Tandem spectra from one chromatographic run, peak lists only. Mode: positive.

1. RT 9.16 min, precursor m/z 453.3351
Dominant, above 50% of base peak | 453.330
Major, 15-50% | 98.985 / 155.147 / 187.041
Minor, 4-15% | 116.996 / 124.091 / 189.172 / 267.173 / 283.264 / 317.242 / 338.246 / 382.329 / 435.370 / 450.448

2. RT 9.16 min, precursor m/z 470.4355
Dominant, above 50% of base peak | 470.436
Major, 15-50% | 467.428
Minor, 4-15% | 89.062 / 101.059 / 123.093 / 216.194 / 229.018 / 230.252 / 329.214 / 343.792 / 377.176 / 431.397 / 468.324 / 468.431

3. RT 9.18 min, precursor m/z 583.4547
Dominant, above 50% of base peak | 583.450
Major, 15-50% | 117.090 / 564.572 / 565.566
Minor, 4-15% | 123.121 / 230.800 / 280.266 / 287.956 / 296.270 / 311.305 / 312.323 / 444.356 / 558.031 / 580.440

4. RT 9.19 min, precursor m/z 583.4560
Dominant, above 50% of base peak | 583.453
Major, 15-50% | 564.573
Minor, 4-15% | 186.126 / 256.261 / 284.300 / 298.309 / 546.586 / 564.324 / 565.579 / 581.427
Trace, below 4% | 97.102 / 345.233 / 373.373 / 558.004

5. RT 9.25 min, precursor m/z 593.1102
Dominant, above 50% of base peak | 264.271 / 292.300 / 576.571
Major, 15-50% | 117.090 / 310.310 / 320.332 / 577.577
Minor, 4-15% | 118.094 / 175.136 / 236.241 / 252.269 / 265.274 / 280.303 / 558.563

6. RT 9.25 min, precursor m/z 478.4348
Dominant, above 50% of base peak | 98.985
Major, 15-50% | 478.438
Minor, 4-15% | 116.996 / 167.071 / 267.169 / 431.345 / 435.365 / 436.361
Trace, below 4% | 431.304 / 432.360 / 476.427

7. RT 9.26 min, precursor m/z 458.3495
Dominant, above 50% of base peak | 456.420
Major, 15-50% | 115.077 / 135.120 / 162.075 / 194.198 / 205.051 / 224.126 / 265.030 / 345.338 / 439.408 / 455.329 / 456.302
Minor, 4-15% | 225.044 / 456.467

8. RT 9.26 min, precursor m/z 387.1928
Dominant, above 50% of base peak | 341.202 / 385.258 / 385.302
Major, 15-50% | 81.071 / 121.102 / 131.069 / 237.221 / 304.076 / 316.299 / 329.198 / 368.393 / 369.380 / 385.352

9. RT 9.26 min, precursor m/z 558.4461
Dominant, above 50% of base peak | 124.087
Major, 15-50% | 87.042
Minor, 4-15% | 125.088 / 190.097 / 203.114 / 270.272 / 291.234 / 361.179 / 529.375 / 538.508 / 538.540 / 555.405 / 556.392 / 556.524

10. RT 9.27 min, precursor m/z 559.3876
Dominant, above 50% of base peak | 124.088 / 559.383
Major, 15-50% | 87.043
Minor, 4-15% | 98.984 / 124.040 / 125.084 / 200.109 / 209.185 / 266.011 / 325.176 / 391.131 / 527.855 / 557.403 / 557.482

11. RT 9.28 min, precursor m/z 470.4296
Dominant, above 50% of base peak | 470.436
Major, 15-50% | 467.431
Minor, 4-15% | 89.062 / 409.215 / 425.334 / 438.991 / 453.411 / 468.451
Trace, below 4% | 97.103 / 166.917 / 187.147 / 204.100 / 345.339 / 381.183

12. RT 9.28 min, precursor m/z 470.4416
Dominant, above 50% of base peak | 470.436
Minor, 4-15% | 242.091 / 467.265 / 467.441 / 468.434
Trace, below 4% | 89.059 / 133.092 / 154.124 / 169.056 / 203.132 / 347.237 / 403.002 / 403.738 / 468.257

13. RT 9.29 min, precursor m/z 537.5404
Dominant, above 50% of base peak | 282.281
Major, 15-50% | 281.295 / 283.286 / 535.444
Minor, 4-15% | 87.043 / 121.099 / 134.086 / 198.911 / 254.285 / 299.310 / 337.233 / 481.262 / 516.494 / 535.333

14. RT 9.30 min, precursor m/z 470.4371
Dominant, above 50% of base peak | 470.439
Minor, 4-15% | 84.080 / 270.001 / 423.340 / 453.410 / 467.288 / 467.372 / 467.432 / 467.545 / 467.790 / 468.416
Trace, below 4% | 165.164 / 265.178 / 347.374

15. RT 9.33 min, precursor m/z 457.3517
Dominant, above 50% of base peak | 79.055 / 123.084 / 175.010 / 187.012 / 187.039 / 190.119 / 243.137 / 281.140 / 287.274 / 326.155 / 347.154 / 454.317 / 455.184 / 455.327

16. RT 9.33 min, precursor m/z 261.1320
Dominant, above 50% of base peak | 261.133
Minor, 4-15% | 175.043 / 179.076

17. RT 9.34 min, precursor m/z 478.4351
Dominant, above 50% of base peak | 98.985
Minor, 4-15% | 116.995 / 267.172 / 435.359
Trace, below 4% | 124.938 / 357.231 / 431.350

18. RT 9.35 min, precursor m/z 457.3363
Dominant, above 50% of base peak | 457.341
Minor, 4-15% | 93.031 / 187.038 / 242.284 / 282.289 / 353.222 / 369.352 / 372.715 / 455.334
Trace, below 4% | 138.103 / 139.139 / 176.068 / 286.988 / 454.341

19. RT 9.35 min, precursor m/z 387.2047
Dominant, above 50% of base peak | 341.189 / 385.258 / 385.351
Major, 15-50% | 97.068 / 258.055 / 283.161 / 283.257
Minor, 4-15% | 133.102 / 177.146 / 295.239 / 301.190 / 322.304 / 368.388

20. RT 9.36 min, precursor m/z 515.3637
Dominant, above 50% of base peak | 116.992 / 176.966 / 256.262 / 265.069 / 265.247 / 512.508 / 513.378
Major, 15-50% | 87.048 / 258.232 / 284.280 / 290.824 / 435.352 / 474.440 / 494.510

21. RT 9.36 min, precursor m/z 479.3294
Dominant, above 50% of base peak | 98.984
Major, 15-50% | 116.993 / 267.175 / 479.325
Minor, 4-15% | 87.044 / 167.071 / 268.174 / 435.358 / 436.365 / 476.431
Trace, below 4% | 127.158 / 204.152 / 307.184 / 476.473

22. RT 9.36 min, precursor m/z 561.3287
Dominant, above 50% of base peak | 124.088 / 282.280 / 310.310 / 559.380 / 561.332
Major, 15-50% | 281.297 / 309.324 / 327.327 / 515.326
Minor, 4-15% | 126.068 / 265.846 / 558.347 / 559.451 / 559.519

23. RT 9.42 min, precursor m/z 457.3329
Dominant, above 50% of base peak | 95.088 / 187.038 / 454.341
Major, 15-50% | 108.086 / 111.084 / 120.090 / 134.081 / 138.099 / 175.123 / 271.247 / 349.202 / 436.989 / 439.373 / 455.343

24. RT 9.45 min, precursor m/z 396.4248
Dominant, above 50% of base peak | 396.420
Minor, 4-15% | 162.038 / 165.021 / 181.102 / 299.164 / 307.140 / 323.335 / 325.285 / 353.227 / 377.333 / 380.395 / 394.373

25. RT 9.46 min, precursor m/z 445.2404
Dominant, above 50% of base peak | 445.241
Major, 15-50% | 443.305 / 443.336
Minor, 4-15% | 89.064 / 139.116 / 399.237 / 443.447
Trace, below 4% | 111.117 / 118.069 / 307.021 / 361.273 / 371.257 / 375.186 / 400.258

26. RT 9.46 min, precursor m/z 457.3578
Dominant, above 50% of base peak | 141.076 / 227.159 / 293.075 / 449.918 / 454.337 / 455.335
Major, 15-50% | 189.142 / 290.150 / 353.176 / 355.209 / 368.248 / 401.412 / 439.393 / 455.230

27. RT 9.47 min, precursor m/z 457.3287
Dominant, above 50% of base peak | 137.007 / 152.085 / 171.007 / 221.144 / 257.194 / 265.107 / 295.197 / 369.226 / 395.207 / 397.268 / 410.373 / 454.385 / 454.449 / 455.329

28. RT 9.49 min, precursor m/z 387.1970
Dominant, above 50% of base peak | 385.355 / 387.200
Major, 15-50% | 385.251
Minor, 4-15% | 97.061 / 99.114 / 109.060 / 109.107 / 119.088 / 153.162 / 164.152 / 185.131 / 322.330 / 341.193 / 368.374

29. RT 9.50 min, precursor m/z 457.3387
Dominant, above 50% of base peak | 457.341
Minor, 4-15% | 189.050 / 331.337 / 411.262 / 455.332 / 455.451
Trace, below 4% | 149.105 / 149.135 / 155.091 / 164.118 / 205.184 / 392.300 / 439.386 / 455.291

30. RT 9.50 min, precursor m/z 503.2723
Dominant, above 50% of base peak | 457.287 / 501.339 / 501.376 / 501.410
Major, 15-50% | 147.121 / 233.208 / 327.848 / 399.232 / 409.109 / 487.401 / 500.357 / 500.440 / 501.191 / 501.304

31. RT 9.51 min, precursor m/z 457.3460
Dominant, above 50% of base peak | 457.344
Minor, 4-15% | 148.117 / 187.019 / 304.114 / 327.825 / 422.163 / 436.418
Trace, below 4% | 138.126 / 181.125 / 188.992 / 260.164 / 386.333 / 399.299 / 455.315

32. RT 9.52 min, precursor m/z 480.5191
Dominant, above 50% of base peak | 478.442 / 480.515
Major, 15-50% | 98.985
Minor, 4-15% | 228.235 / 252.791 / 383.766 / 435.357
Trace, below 4% | 81.074 / 124.938 / 268.190 / 311.283 / 329.147 / 423.368 / 477.434

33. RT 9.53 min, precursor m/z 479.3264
Dominant, above 50% of base peak | 98.985 / 479.321
Minor, 4-15% | 116.989 / 124.941 / 256.268 / 257.274 / 267.170 / 311.139 / 422.929 / 435.369 / 435.693 / 476.426 / 477.201 / 477.435

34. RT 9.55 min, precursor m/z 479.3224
Dominant, above 50% of base peak | 98.985 / 479.326
Major, 15-50% | 267.175
Minor, 4-15% | 99.990 / 116.997 / 124.939 / 124.974 / 175.154 / 228.232 / 268.173 / 311.140 / 435.363 / 476.465 / 477.424

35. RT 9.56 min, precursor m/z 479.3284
Dominant, above 50% of base peak | 98.984
Major, 15-50% | 267.175
Minor, 4-15% | 116.997 / 150.112 / 256.280 / 257.254 / 268.175 / 311.136 / 435.359 / 436.360 / 437.365 / 465.396 / 476.430 / 477.425

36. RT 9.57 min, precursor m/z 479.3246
Dominant, above 50% of base peak | 98.984 / 479.324
Major, 15-50% | 267.174
Minor, 4-15% | 80.974 / 121.102 / 228.244 / 256.259 / 268.181 / 385.396 / 431.362 / 435.354 / 436.356 / 477.427
Trace, below 4% | 476.432

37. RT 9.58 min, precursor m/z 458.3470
Dominant, above 50% of base peak | 458.345
Major, 15-50% | 456.418
Minor, 4-15% | 118.099 / 138.967 / 209.009 / 231.203 / 235.135 / 255.230 / 289.145 / 292.145 / 299.123 / 315.319 / 381.359 / 456.335

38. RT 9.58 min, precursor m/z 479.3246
Dominant, above 50% of base peak | 98.985 / 479.326
Minor, 4-15% | 85.103 / 87.045 / 116.998 / 124.938 / 164.109 / 267.172 / 268.182 / 435.356 / 436.365 / 459.304 / 476.431 / 477.316

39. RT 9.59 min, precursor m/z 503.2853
Dominant, above 50% of base peak | 503.280
Major, 15-50% | 457.265 / 501.382
Minor, 4-15% | 123.078 / 126.137 / 165.062 / 168.077 / 250.176 / 268.816 / 399.232 / 462.985 / 486.414 / 501.103 / 501.333

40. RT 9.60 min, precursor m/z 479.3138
Dominant, above 50% of base peak | 98.985
Minor, 4-15% | 116.999 / 127.149 / 228.236 / 232.131 / 267.149 / 267.176 / 268.182 / 311.133 / 435.361 / 436.365 / 476.420 / 477.432
Trace, below 4% | 427.216

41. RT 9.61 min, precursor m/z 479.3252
Dominant, above 50% of base peak | 98.985 / 479.324
Major, 15-50% | 435.359 / 436.362
Minor, 4-15% | 87.046 / 267.176 / 267.241 / 311.134 / 476.414
Trace, below 4% | 85.098 / 272.270 / 324.264 / 419.231 / 436.316

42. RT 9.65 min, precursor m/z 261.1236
Dominant, above 50% of base peak | 138.097 / 166.011 / 219.137 / 234.116 / 242.121

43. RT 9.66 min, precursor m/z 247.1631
Dominant, above 50% of base peak | 124.087
Minor, 4-15% | 107.060 / 125.086 / 148.085 / 206.147
Trace, below 4% | 80.947

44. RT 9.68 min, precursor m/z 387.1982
Dominant, above 50% of base peak | 387.201
Major, 15-50% | 341.214 / 368.395 / 385.258
Minor, 4-15% | 101.069 / 162.003 / 283.155 / 287.089 / 339.337 / 341.195 / 361.038 / 385.148 / 385.172 / 385.372

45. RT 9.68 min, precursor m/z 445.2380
Dominant, above 50% of base peak | 445.240
Major, 15-50% | 399.242 / 443.294 / 443.335
Minor, 4-15% | 236.222 / 429.434
Trace, below 4% | 84.054 / 107.968 / 133.085 / 225.020 / 273.326 / 353.245 / 427.416 / 443.240

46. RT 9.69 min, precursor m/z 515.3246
Dominant, above 50% of base peak | 128.061 / 241.144 / 475.991 / 512.363 / 512.417 / 512.507 / 513.432
Major, 15-50% | 99.119 / 147.110 / 257.271 / 283.240 / 291.278 / 403.205 / 436.372

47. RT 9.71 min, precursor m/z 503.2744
Dominant, above 50% of base peak | 457.276 / 501.353
Major, 15-50% | 115.078 / 142.073 / 165.096 / 170.926 / 201.168 / 400.240 / 431.338 / 445.369 / 458.298 / 474.425 / 499.482 / 501.514

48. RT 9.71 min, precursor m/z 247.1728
Dominant, above 50% of base peak | 124.087
Minor, 4-15% | 80.952 / 148.087
Trace, below 4% | 124.047 / 165.116

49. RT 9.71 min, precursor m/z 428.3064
Dominant, above 50% of base peak | 428.313
Major, 15-50% | 90.976 / 165.090 / 166.105 / 426.326
Minor, 4-15% | 151.153 / 167.060 / 175.117 / 410.431 / 426.242 / 426.433

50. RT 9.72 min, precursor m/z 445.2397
Dominant, above 50% of base peak | 445.243
Major, 15-50% | 443.299 / 443.334
Minor, 4-15% | 107.965 / 162.099 / 163.095 / 371.292 / 399.229 / 400.240 / 442.351 / 442.400
Trace, below 4% | 189.058 / 309.116 / 437.928

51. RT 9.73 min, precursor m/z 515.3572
Dominant, above 50% of base peak | 515.359
Major, 15-50% | 512.503
Minor, 4-15% | 130.094 / 143.087 / 228.236 / 237.144 / 256.267 / 399.219 / 512.464 / 512.989 / 513.299 / 513.376
Trace, below 4% | 245.104 / 513.506

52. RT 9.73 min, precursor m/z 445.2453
Dominant, above 50% of base peak | 445.243
Major, 15-50% | 443.340
Minor, 4-15% | 149.100 / 151.027 / 227.077 / 399.232 / 443.216
Trace, below 4% | 175.113 / 342.183

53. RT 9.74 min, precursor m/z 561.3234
Dominant, above 50% of base peak | 559.382 / 561.322
Major, 15-50% | 124.087 / 559.522
Minor, 4-15% | 125.071 / 125.091 / 199.911 / 282.277 / 423.267 / 469.354 / 479.338 / 515.317 / 516.311 / 559.274

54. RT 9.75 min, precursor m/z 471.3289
Dominant, above 50% of base peak | 471.333
Major, 15-50% | 468.418
Minor, 4-15% | 118.927 / 145.100 / 147.116 / 159.119 / 196.186 / 199.156 / 345.150 / 359.122 / 452.419 / 454.421 / 461.273 / 469.426

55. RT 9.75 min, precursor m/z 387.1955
Dominant, above 50% of base peak | 385.256 / 387.199
Minor, 4-15% | 83.088 / 291.083 / 341.052 / 341.194 / 342.194
Trace, below 4% | 209.040 / 355.219 / 385.177

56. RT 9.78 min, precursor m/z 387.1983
Dominant, above 50% of base peak | 387.199
Major, 15-50% | 385.256
Minor, 4-15% | 89.057 / 109.104 / 135.119 / 162.057 / 295.192 / 339.352 / 341.193 / 368.387 / 371.235 / 372.235 / 385.212 / 385.291

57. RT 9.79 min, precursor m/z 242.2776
Dominant, above 50% of base peak | 85.102
Major, 15-50% | 134.080

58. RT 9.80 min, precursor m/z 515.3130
Dominant, above 50% of base peak | 281.272 / 469.313 / 512.377 / 512.499 / 513.340 / 513.509
Major, 15-50% | 82.942 / 112.101 / 119.086 / 311.188 / 311.293 / 327.202 / 483.852 / 513.379

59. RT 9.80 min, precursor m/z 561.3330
Dominant, above 50% of base peak | 559.383 / 561.325
Major, 15-50% | 124.087 / 559.520
Minor, 4-15% | 117.089 / 268.290 / 283.288 / 310.316 / 445.263 / 514.382 / 515.318 / 521.539 / 559.316 / 559.473

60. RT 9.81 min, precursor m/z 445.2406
Dominant, above 50% of base peak | 445.243
Minor, 4-15% | 159.082 / 329.159 / 341.205 / 399.233 / 443.289 / 443.330
Trace, below 4% | 221.137 / 267.198 / 299.148 / 361.029 / 363.172 / 364.312 / 442.454

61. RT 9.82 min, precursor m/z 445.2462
Dominant, above 50% of base peak | 445.244
Minor, 4-15% | 107.971 / 133.087 / 150.115 / 189.081 / 191.154 / 199.092 / 225.041 / 341.213 / 399.237 / 404.973 / 407.404 / 411.167 / 443.301

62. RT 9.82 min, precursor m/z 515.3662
Dominant, above 50% of base peak | 283.264 / 512.503
Major, 15-50% | 124.087 / 145.102 / 176.964 / 256.265 / 304.983 / 317.293 / 336.812 / 399.265 / 414.219 / 512.456 / 513.400 / 513.510

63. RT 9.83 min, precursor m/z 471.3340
Dominant, above 50% of base peak | 471.330
Major, 15-50% | 468.429
Minor, 4-15% | 98.988 / 123.115 / 140.068 / 168.921 / 216.173 / 328.293 / 401.984 / 428.040 / 469.317 / 469.415
Trace, below 4% | 123.084 / 395.086

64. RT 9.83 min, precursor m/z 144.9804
Dominant, above 50% of base peak | 121.967
Minor, 4-15% | 123.966 / 131.962 / 144.982

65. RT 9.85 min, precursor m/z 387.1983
Dominant, above 50% of base peak | 387.203
Major, 15-50% | 385.258
Minor, 4-15% | 95.085 / 184.887 / 316.299 / 324.320 / 341.161 / 341.199 / 368.388
Trace, below 4% | 283.149 / 325.366 / 342.206 / 369.388

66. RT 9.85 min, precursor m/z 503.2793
Dominant, above 50% of base peak | 503.285
Minor, 4-15% | 95.085 / 146.121 / 194.993 / 240.109 / 269.202 / 457.269 / 458.288 / 462.973 / 487.347 / 500.424 / 500.482 / 501.210 / 501.365

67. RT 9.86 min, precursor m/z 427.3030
Dominant, above 50% of base peak | 427.302
Minor, 4-15% | 121.101 / 167.183 / 425.276
Trace, below 4% | 187.112 / 200.201 / 204.108 / 206.126 / 238.032 / 315.223 / 345.272 / 392.426

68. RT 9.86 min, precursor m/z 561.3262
Dominant, above 50% of base peak | 559.380 / 561.321
Major, 15-50% | 124.089 / 310.311
Minor, 4-15% | 308.302 / 442.215 / 457.286 / 513.373 / 515.322 / 516.323 / 558.337 / 558.452 / 559.289 / 559.515

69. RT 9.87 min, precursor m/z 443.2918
Dominant, above 50% of base peak | 127.147 / 161.125 / 177.109 / 206.818 / 356.363 / 399.238 / 440.695 / 441.292 / 441.402
Major, 15-50% | 101.072 / 402.008 / 403.351

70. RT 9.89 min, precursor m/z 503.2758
Dominant, above 50% of base peak | 503.281
Minor, 4-15% | 117.092 / 168.082 / 267.082 / 303.268 / 336.209 / 405.000 / 422.242 / 457.275 / 458.281 / 501.088 / 501.326 / 501.367 / 501.515

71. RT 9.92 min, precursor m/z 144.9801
Dominant, above 50% of base peak | 121.966
Major, 15-50% | 131.963 / 144.983
Minor, 4-15% | 123.910

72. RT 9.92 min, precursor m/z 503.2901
Dominant, above 50% of base peak | 503.285
Minor, 4-15% | 107.966 / 168.076 / 193.050 / 358.190 / 372.218 / 411.255 / 457.282 / 458.280 / 462.411 / 501.355
Trace, below 4% | 165.092 / 311.296 / 442.403

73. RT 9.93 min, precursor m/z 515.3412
Dominant, above 50% of base peak | 512.440 / 512.500 / 513.512
Major, 15-50% | 245.103 / 257.265 / 275.059 / 283.267 / 349.182 / 434.953 / 469.309 / 479.322 / 495.842 / 502.514 / 508.111

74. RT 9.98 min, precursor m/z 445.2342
Dominant, above 50% of base peak | 399.231 / 443.292 / 443.333
Major, 15-50% | 120.091 / 184.988 / 187.030 / 327.685 / 341.194 / 342.187 / 353.236 / 385.234 / 400.245 / 425.111 / 443.470

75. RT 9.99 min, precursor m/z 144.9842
Dominant, above 50% of base peak | 121.967
Major, 15-50% | 144.986
Minor, 4-15% | 123.970 / 131.962

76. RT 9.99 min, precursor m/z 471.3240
Dominant, above 50% of base peak | 471.329
Minor, 4-15% | 140.071 / 141.093 / 163.152 / 208.216 / 230.150 / 273.177 / 328.308 / 468.297 / 468.375 / 468.415 / 469.323 / 469.421
Trace, below 4% | 374.788

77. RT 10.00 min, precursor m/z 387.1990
Dominant, above 50% of base peak | 387.201
Major, 15-50% | 385.285
Minor, 4-15% | 215.067 / 216.844 / 299.156 / 331.133 / 341.194 / 368.391 / 385.175 / 385.205 / 385.253
Trace, below 4% | 384.963 / 385.114

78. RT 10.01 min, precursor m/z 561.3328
Dominant, above 50% of base peak | 559.379
Major, 15-50% | 559.517
Minor, 4-15% | 133.090 / 226.117 / 257.143 / 310.308 / 457.264 / 459.290 / 515.314 / 536.356 / 546.507 / 558.477
Trace, below 4% | 268.156 / 559.276

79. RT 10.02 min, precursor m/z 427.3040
Dominant, above 50% of base peak | 427.307
Minor, 4-15% | 90.977 / 132.968 / 180.120 / 195.098 / 279.161 / 289.183 / 344.323 / 381.070 / 399.094 / 424.451 / 425.216 / 425.466
Trace, below 4% | 373.394

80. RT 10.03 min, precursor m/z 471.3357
Dominant, above 50% of base peak | 471.331
Minor, 4-15% | 85.084 / 86.098 / 184.889 / 417.340 / 427.255 / 430.998 / 449.063 / 450.411 / 452.414 / 467.474 / 468.423 / 469.328 / 469.426

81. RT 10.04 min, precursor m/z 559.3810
Dominant, above 50% of base peak | 559.380
Minor, 4-15% | 86.106 / 124.089 / 193.083 / 203.128 / 203.180 / 347.185 / 474.887 / 515.324 / 516.317 / 522.986 / 556.502 / 557.395 / 557.487

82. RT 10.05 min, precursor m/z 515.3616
Dominant, above 50% of base peak | 515.357
Minor, 4-15% | 139.003 / 264.272 / 301.292 / 319.178 / 333.294 / 380.803 / 416.953 / 431.001 / 512.416 / 512.498 / 513.443 / 513.504 / 513.784

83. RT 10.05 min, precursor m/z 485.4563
Dominant, above 50% of base peak | 485.455
Major, 15-50% | 86.110 / 148.934 / 158.971 / 166.968 / 205.195 / 261.251 / 283.174 / 355.346 / 444.975 / 482.070 / 483.270 / 483.378
Minor, 4-15% | 153.091

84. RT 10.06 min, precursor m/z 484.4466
Dominant, above 50% of base peak | 109.061 / 109.099 / 147.001 / 166.927 / 205.201 / 280.098 / 303.114 / 312.140 / 370.351 / 436.261 / 442.973 / 443.988 / 465.519 / 482.441

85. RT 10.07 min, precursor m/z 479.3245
Dominant, above 50% of base peak | 479.321
Minor, 4-15% | 90.976 / 98.984 / 124.938 / 477.430
Trace, below 4% | 115.074 / 299.251 / 308.948 / 342.726 / 379.928 / 435.362 / 476.426 / 477.012 / 477.505

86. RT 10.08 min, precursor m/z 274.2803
Dominant, above 50% of base peak | 256.261
Major, 15-50% | 181.127 / 255.253

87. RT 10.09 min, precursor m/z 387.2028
Dominant, above 50% of base peak | 387.201
Major, 15-50% | 385.260 / 385.286
Minor, 4-15% | 80.948 / 95.087 / 133.077 / 295.183 / 338.372 / 341.124 / 341.199 / 351.195 / 368.379
Trace, below 4% | 90.975 / 156.135

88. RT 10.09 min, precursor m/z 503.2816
Dominant, above 50% of base peak | 503.283
Major, 15-50% | 501.347
Minor, 4-15% | 242.848 / 310.258 / 317.168 / 399.242 / 421.014 / 421.357 / 437.210 / 446.241 / 457.275 / 457.432 / 458.280 / 487.280

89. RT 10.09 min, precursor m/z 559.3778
Dominant, above 50% of base peak | 559.378
Minor, 4-15% | 80.951 / 87.042 / 205.171 / 206.127 / 301.109 / 311.296 / 319.197 / 392.157 / 394.028 / 437.210 / 515.318 / 556.380 / 557.500

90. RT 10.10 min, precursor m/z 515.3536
Dominant, above 50% of base peak | 515.357
Minor, 4-15% | 87.058 / 133.086 / 283.265 / 290.829 / 329.063 / 382.330 / 444.791 / 456.217 / 477.298 / 498.494 / 511.510 / 513.367 / 513.419

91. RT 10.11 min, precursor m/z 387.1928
Dominant, above 50% of base peak | 387.198
Minor, 4-15% | 269.070 / 341.201 / 368.389 / 371.246 / 385.215 / 385.251
Trace, below 4% | 95.085 / 127.036 / 134.019 / 146.077 / 147.093 / 177.970 / 385.339

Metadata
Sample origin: Homo sapiens
Acquired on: maXis
Study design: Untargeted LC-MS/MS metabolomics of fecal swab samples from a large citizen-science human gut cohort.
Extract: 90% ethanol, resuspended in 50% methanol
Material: feces
Clinical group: unhealthy (not otherwise specified)
Project: AmericanGut3K dataset
